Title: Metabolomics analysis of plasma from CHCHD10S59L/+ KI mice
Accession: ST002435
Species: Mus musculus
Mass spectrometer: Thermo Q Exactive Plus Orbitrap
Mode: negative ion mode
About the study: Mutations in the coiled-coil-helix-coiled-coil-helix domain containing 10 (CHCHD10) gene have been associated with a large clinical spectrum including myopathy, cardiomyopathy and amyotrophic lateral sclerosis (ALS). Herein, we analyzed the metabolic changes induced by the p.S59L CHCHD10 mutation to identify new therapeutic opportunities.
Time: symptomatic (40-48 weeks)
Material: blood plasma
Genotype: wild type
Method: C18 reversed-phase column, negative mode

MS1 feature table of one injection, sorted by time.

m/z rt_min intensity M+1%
115.039 0.83 3.6e5 -
387.166 0.83 3.4e5 -
351.101 0.83 3.2e5 -
390.902 0.83 2.6e5 -
125.003 0.83 2.5e5 -
99.044 0.83 2.4e5 -
74.023 0.83 2.1e5 -
125.023 0.84 1.2e6 -
177.040 0.84 1.0e6 -
344.102 0.84 9.8e5 -
322.914 0.84 6.7e5 -
139.984 0.84 6.5e5 -
125.006 0.84 4.0e5 -
381.111 0.84 3.3e5 -
129.018 0.84 3.0e5 -
375.103 0.84 2.9e5 -
111.008 0.84 2.0e5 -
293.012 0.84 1.1e6 -
254.927 0.84 1.0e6 -
164.038 0.84 9.1e5 -
128.034 0.84 9.1e5 -
286.061 0.84 9.0e5 21
221.999 0.84 8.5e5 -
99.007 0.84 7.8e5 -
332.029 0.84 7.6e5 -
227.077 0.84 6.9e5 -
79.956 0.84 6.4e5 -
261.023 0.84 5.7e5 -
354.152 0.84 5.2e5 -
209.066 0.84 5.2e5 -
277.973 0.84 4.5e5 -
132.065 0.84 4.0e5 -
289.987 0.84 4.0e5 -
263.039 0.84 3.9e5 -
318.009 0.84 3.6e5 -
102.055 0.84 3.4e5 -
255.072 0.84 3.4e5 -
354.011 0.84 3.2e5 -
223.046 0.84 3.2e5 -
250.093 0.84 3.2e5 -
337.126 0.84 3.1e5 -
147.029 0.84 2.9e5 -
372.021 0.84 2.5e5 -
184.915 0.84 2.3e5 -
357.975 0.84 2.1e5 -
349.095 0.84 1.9e5 -
154.011 0.85 1.2e6 -
412.031 0.85 1.1e6 -
307.115 0.85 9.9e5 -
269.088 0.85 9.4e5 -
214.048 0.85 6.3e5 -
306.920 0.85 5.4e5 -
307.085 0.85 4.5e5 -
73.028 0.85 4.3e5 -
250.021 0.85 3.7e5 -
480.019 0.85 3.5e5 -
112.015 0.85 2.4e5 -
311.954 0.85 2.3e5 -
103.919 0.85 2.2e5 -
171.946 0.85 2.1e5 -
387.115 0.85 2.0e5 -
180.033 0.85 1.9e5 -
188.020 0.85 1.1e6 -
203.020 0.85 8.2e5 -
170.943 0.85 8.0e5 -
366.110 0.85 7.3e5 -
68.994 0.85 6.3e5 -
315.094 0.85 5.4e5 -
323.997 0.85 4.3e5 -
163.024 0.85 2.7e5 -
280.104 0.85 2.7e5 -
114.030 0.86 9.8e5 -
114.933 0.86 9.4e5 -
322.000 0.86 8.7e5 -
211.970 0.86 6.1e5 -
219.045 0.86 5.9e5 -
132.867 0.86 5.9e5 -
247.041 0.86 5.9e5 -
99.924 0.86 5.4e5 -
297.884 0.86 5.1e5 -
231.027 0.86 4.8e5 -
354.073 0.86 4.5e5 -
307.915 0.86 4.4e5 -
272.954 0.86 4.1e5 -
175.047 0.86 3.9e5 -
232.047 0.86 3.7e5 -
162.912 0.86 2.6e5 -
270.846 0.86 1.2e6 -
216.928 0.86 1.1e6 -
234.869 0.86 1.1e6 -
158.846 0.86 9.4e5 -
330.802 0.86 9.0e5 -
212.839 0.86 8.9e5 -
326.760 0.86 8.9e5 -
219.866 0.86 8.2e5 -
236.866 0.86 7.8e5 -
221.863 0.86 7.8e5 -
328.757 0.86 7.4e5 -
301.925 0.86 7.4e5 -
282.778 0.86 6.7e5 -
274.888 0.86 6.6e5 -
328.804 0.86 6.4e5 -
272.796 0.86 6.3e5 -
239.925 0.86 6.2e5 -
286.772 0.86 6.2e5 -
350.031 0.86 5.2e5 -
253.010 0.86 5.1e5 -
174.886 0.86 5.0e5 -
233.006 0.86 4.9e5 -
299.881 0.86 4.7e5 -
316.981 0.86 4.6e5 -
355.843 0.86 4.1e5 -
361.880 0.86 4.1e5 -
189.988 0.86 3.8e5 -
332.846 0.86 3.7e5 -
224.819 0.86 3.7e5 -
250.994 0.86 3.6e5 -
334.992 0.86 3.6e5 -
223.831 0.86 3.2e5 -
346.776 0.86 3.2e5 -
365.074 0.86 3.0e5 -
409.987 0.86 2.9e5 -
286.820 0.86 2.9e5 -
172.899 0.86 2.7e5 -
344.019 0.86 2.3e5 -
290.964 0.86 2.2e5 -
138.914 0.86 2.1e5 -
192.988 0.87 1.1e6 -
272.843 0.87 9.7e5 -
168.857 0.87 6.8e5 -
136.917 0.87 6.4e5 -
170.901 0.87 6.4e5 -
324.094 0.87 4.5e5 -
228.965 0.87 4.4e5 -
332.799 0.87 3.5e5 -
333.060 0.87 3.3e5 -
176.935 0.87 3.1e5 -
274.840 0.87 3.1e5 -
342.734 0.87 2.9e5 -
226.816 0.87 2.9e5 -
288.770 0.87 2.9e5 -
228.861 0.87 2.6e5 -
223.860 0.87 2.5e5 -
288.817 0.87 2.2e5 -
261.806 0.87 2.2e5 -
272.992 0.87 2.0e5 -
230.858 0.87 2.0e5 -
166.860 0.87 7.5e5 -
285.096 0.87 4.6e5 -
424.032 0.87 3.0e5 -
336.142 0.87 2.4e5 -
166.038 0.87 2.1e5 -
197.022 0.88 1.1e6 -
160.061 0.88 7.4e5 -
256.060 0.88 7.3e5 -
323.080 0.88 3.7e5 -
170.854 0.88 2.8e5 -
187.019 0.88 2.7e5 -
250.947 0.88 2.2e5 -
112.895 0.88 3.9e5 -
213.017 0.88 3.4e5 -
197.733 0.88 2.8e5 -
196.072 0.88 2.3e5 -
425.081 0.88 5.0e5 -
274.105 0.88 4.2e5 -
276.987 0.88 1.9e5 -
188.103 0.89 2.3e5 -
143.864 0.89 2.0e5 -
134.865 0.89 1.9e5 -
185.022 0.90 7.3e5 -
260.980 0.90 3.2e5 -
134.942 0.90 5.8e5 -
258.982 0.90 3.2e5 -
269.055 0.90 3.1e5 -
160.837 0.90 3.1e5 -
233.078 0.90 3.0e5 -
164.974 0.91 1.9e5 -
162.977 0.92 4.1e5 -
178.843 0.92 3.7e5 -
149.045 0.92 3.2e5 -
180.841 0.92 2.6e5 -
321.966 0.92 2.5e5 -
162.834 0.92 2.9e5 -
75.007 0.92 1.2e6 -
278.055 0.92 7.7e5 -
171.042 0.92 3.3e5 -
280.052 0.92 2.9e5 -
206.840 0.92 2.4e5 -
251.787 0.93 3.2e5 -
137.035 0.94 6.3e5 -
165.843 0.94 4.0e5 -
308.099 0.94 3.9e5 -
127.869 0.94 3.6e5 -
295.008 0.94 3.2e5 -
267.072 0.94 3.0e5 -
229.012 0.94 2.7e5 -
238.085 0.94 2.1e5 -
253.023 0.94 1.9e5 -
203.067 0.94 4.3e5 -
316.981 0.94 2.4e5 -
289.033 0.94 2.0e5 -
195.738 0.94 2.0e5 -
315.042 0.95 4.8e5 -
199.969 0.95 4.0e5 -
156.865 0.95 3.6e5 -
247.094 0.95 1.9e5 -
61.987 0.96 6.8e5 -
118.898 0.96 2.9e5 -
240.761 0.96 2.3e5 -
245.043 0.96 3.6e5 -
242.758 0.96 3.3e5 -
151.873 0.97 2.4e5 -
211.805 0.98 1.1e6 -
237.765 0.98 6.6e5 -
283.710 0.98 6.1e5 -
289.703 0.98 4.7e5 -
244.755 0.98 2.6e5 -
206.788 0.98 2.6e5 -
102.018 0.98 1.9e5 -
287.706 0.98 1.1e6 -
138.889 0.98 7.6e5 -
175.839 0.98 4.3e5 -
247.750 0.98 3.4e5 -
210.808 0.98 2.5e5 -
170.847 0.98 2.2e5 -
176.836 0.99 1.1e6 -
119.034 0.99 8.6e5 -
80.973 0.99 3.3e5 -
208.811 0.99 2.4e5 -
154.868 0.99 6.5e5 -
213.802 0.99 3.1e5 -
240.936 0.99 2.2e5 -
173.842 1.00 5.4e5 -
99.924 1.00 4.3e5 -
204.791 1.00 1.9e5 -
134.878 1.01 4.5e5 -
118.898 1.01 2.4e5 -
276.914 1.01 3.2e5 -
278.911 1.02 4.1e5 -
152.871 1.03 3.9e5 -
118.898 1.05 2.2e5 -
434.580 1.05 6.8e5 -
115.002 1.05 4.3e5 -
181.838 1.05 3.7e5 -
190.972 1.05 3.6e5 -
168.831 1.05 3.4e5 -
480.527 1.05 2.8e5 -
221.902 1.05 2.7e5 -
462.556 1.05 2.5e5 -
163.846 1.06 1.1e6 -
432.583 1.06 7.6e5 -
146.081 1.06 6.1e5 -
420.603 1.06 4.7e5 -
478.530 1.06 4.2e5 -
257.879 1.06 3.3e5 -
414.612 1.06 2.9e5 -
476.532 1.06 2.8e5 -
343.681 1.06 2.6e5 -
418.682 1.06 2.0e5 -
144.869 1.06 2.0e5 -
416.609 1.06 5.4e5 -
438.574 1.06 2.3e5 -
259.876 1.06 2.3e5 -
430.586 1.07 3.0e5 -
464.553 1.07 2.6e5 -
460.559 1.07 2.1e5 -
415.647 1.07 2.1e5 -
436.577 1.07 4.8e5 -
99.924 1.07 5.1e5 -
418.606 1.08 5.4e5 -
207.029 1.08 4.1e5 -
173.056 1.08 4.0e5 -
191.019 1.08 3.6e5 -
211.830 1.08 2.7e5 -
339.686 1.08 2.2e5 -
161.849 1.08 1.1e6 -
154.898 1.08 4.0e5 -
413.650 1.08 2.5e5 -
411.653 1.08 2.3e5 -
213.873 1.08 1.9e5 -
187.108 1.09 3.8e5 -
198.839 1.09 3.0e5 -
196.842 1.09 5.6e5 -
341.683 1.09 3.3e5 -
217.083 1.09 2.6e5 -
420.679 1.09 2.4e5 -
177.844 1.10 1.1e6 -
179.841 1.10 9.8e5 -
166.834 1.10 8.0e5 -
187.873 1.10 5.7e5 -
99.924 1.10 5.2e5 -
304.707 1.10 3.0e5 -
146.866 1.10 2.1e5 -
159.844 1.10 2.0e5 -
314.736 1.11 3.2e5 -
221.834 1.11 2.9e5 -
312.739 1.11 2.7e5 -
140.985 1.11 2.6e5 -
306.704 1.11 2.0e5 -
140.082 1.11 7.7e5 -
189.870 1.11 3.8e5 -
219.862 1.11 2.7e5 -
301.728 1.11 2.6e5 -
156.895 1.12 2.7e5 -
131.045 1.12 5.3e5 -
88.039 1.12 5.1e5 -
146.045 1.12 3.9e5 -
230.052 1.12 2.9e5 -
303.921 1.12 3.1e5 -
318.704 1.12 2.3e5 -
122.975 1.12 2.2e5 -
242.031 1.12 2.0e5 -
140.082 1.13 8.8e5 -
298.734 1.13 3.3e5 -
299.731 1.13 1.0e6 -
317.937 1.13 8.6e5 13
316.707 1.13 2.8e5 -
231.045 1.14 1.1e6 9
207.051 1.14 4.8e5 -
243.790 1.14 4.8e5 -
277.914 1.15 2.1e5 -
308.886 1.15 3.8e5 -
439.928 1.16 3.9e5 -
310.883 1.16 3.6e5 -
224.827 1.16 3.4e5 -
227.894 1.16 3.2e5 -
488.868 1.16 2.9e5 -
473.865 1.16 2.5e5 -
293.742 1.16 2.1e5 -
272.909 1.16 2.1e5 -
99.924 1.16 5.7e5 -
504.837 1.16 5.4e5 -
506.834 1.16 4.7e5 -
437.931 1.16 4.6e5 -
327.966 1.16 3.8e5 -
144.029 1.16 2.3e5 -
275.917 1.16 2.2e5 -
225.897 1.16 9.4e5 -
239.077 1.16 8.0e5 12
199.037 1.16 7.6e5 -
148.043 1.16 6.0e5 -
222.830 1.16 3.5e5 -
174.886 1.16 3.4e5 -
483.913 1.16 2.3e5 -
323.964 1.17 4.7e5 -
207.931 1.17 2.6e5 -
251.822 1.17 2.2e5 -
102.956 1.17 2.2e5 -
75.007 1.17 8.2e5 -
241.793 1.17 7.8e5 -
450.894 1.18 5.1e5 -
197.902 1.18 4.4e5 -
235.926 1.18 3.6e5 -
460.923 1.18 2.1e5 -
116.034 1.18 9.0e5 -
261.073 1.18 5.6e5 -
486.871 1.18 3.9e5 -
216.853 1.18 2.4e5 -
471.868 1.19 2.7e5 -
113.023 1.19 2.2e5 -
255.060 1.19 8.0e5 -
186.113 1.20 2.1e5 -
522.915 1.20 6.7e5 -
244.066 1.20 2.5e5 -
89.045 1.21 9.1e5 -
126.019 1.21 2.3e5 -
131.009 1.21 2.2e5 -
160.837 1.21 2.1e5 -
179.927 1.21 2.0e5 -
123.901 1.21 6.0e5 -
180.920 1.21 5.4e5 -
178.920 1.21 4.8e5 -
724.975 1.21 3.8e5 -
410.888 1.21 2.5e5 -
212.023 1.21 2.0e5 -
381.969 1.21 2.0e5 -
124.890 1.21 1.1e6 -
89.000 1.21 1.0e6 -
223.918 1.21 9.6e5 -
169.899 1.21 6.6e5 -
148.979 1.21 6.1e5 -
269.942 1.21 5.2e5 -
144.029 1.21 5.1e5 -
171.896 1.21 3.3e5 -
120.897 1.21 2.9e5 -
524.913 1.21 2.3e5 -
252.980 1.21 1.9e5 -
217.883 1.22 8.1e5 -
127.869 1.22 5.9e5 -
249.866 1.22 4.4e5 -
252.881 1.22 3.7e5 -
157.011 1.22 2.9e5 -
411.983 1.22 2.8e5 -
132.922 1.22 2.8e5 -
74.023 1.22 2.4e5 -
227.868 1.22 2.3e5 -
125.872 1.22 9.0e5 -
456.009 1.22 7.8e5 -
658.069 1.22 7.4e5 31
379.972 1.22 6.5e5 -
